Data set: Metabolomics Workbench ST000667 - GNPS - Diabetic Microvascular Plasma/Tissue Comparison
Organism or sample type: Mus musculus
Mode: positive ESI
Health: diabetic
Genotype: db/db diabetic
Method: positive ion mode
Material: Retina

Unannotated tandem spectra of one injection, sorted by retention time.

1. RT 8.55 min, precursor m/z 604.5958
strong (>30%): 264.269 604.601
medium (5-30%): 59.064 586.591
weak (<5%): 252.275 263.165 282.282 546.279 586.579

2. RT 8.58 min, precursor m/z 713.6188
strong (>30%): 713.614
medium (5-30%): 59.062 495.263
weak (<5%): 519.264 519.478 696.500

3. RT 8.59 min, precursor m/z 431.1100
strong (>30%): 195.036 237.083
medium (5-30%): 116.968 431.107
weak (<5%): 134.980 305.009 371.052

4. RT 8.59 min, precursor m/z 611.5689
strong (>30%): 59.064 355.068 611.563
medium (5-30%): 195.037 268.007 281.039 356.056 416.035

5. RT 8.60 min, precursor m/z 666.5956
strong (>30%): 341.308 365.299 631.566 666.597
medium (5-30%): 59.063 313.274 339.289 367.313 395.355 545.464 551.509 649.546 649.571
weak (<5%): 95.085 109.100 369.339 648.634

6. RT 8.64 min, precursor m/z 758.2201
strong (>30%): 758.220
medium (5-30%): 281.051 341.018 355.072 415.037 429.090 503.107
weak (<5%): 147.066 149.044 207.030 221.084 225.043 267.000 295.106 299.062 326.965 359.029 369.124

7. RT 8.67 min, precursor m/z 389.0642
strong (>30%): 195.036
medium (5-30%): 116.968 371.055 389.068
weak (<5%): 134.979 329.007

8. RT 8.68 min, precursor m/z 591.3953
strong (>30%): 533.349
medium (5-30%): 59.064 426.997 445.025 448.977 449.006 472.958 530.986 531.004 531.208 591.393
weak (<5%): 427.018

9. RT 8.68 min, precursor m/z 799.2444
strong (>30%): 217.018 411.046 605.072 799.245
medium (5-30%): 59.064
weak (<5%): 393.040 587.055 587.081

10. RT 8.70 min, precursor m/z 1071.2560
strong (>30%): 887.682 1011.680
medium (5-30%): 865.713 888.687 1012.677 1048.773 1049.776 1071.254
weak (<5%): 184.073 1050.759 1050.782 1067.294

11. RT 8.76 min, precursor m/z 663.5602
strong (>30%): 551.329 607.393 663.570
medium (5-30%): 59.064 495.264 581.487 645.642
weak (<5%): 123.114 237.079 383.141 439.196 439.214 469.259 469.430 497.453 581.464 581.520 607.438

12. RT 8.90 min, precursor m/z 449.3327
strong (>30%): 59.063 116.969 196.042 449.331
medium (5-30%): 195.035 197.041 222.956 239.003 255.006 255.094 262.977 300.989 318.918 328.982 373.068 388.899 388.946 388.966 388.992 389.021 391.074 431.020 431.892
weak (<5%): 128.959 196.033 346.931
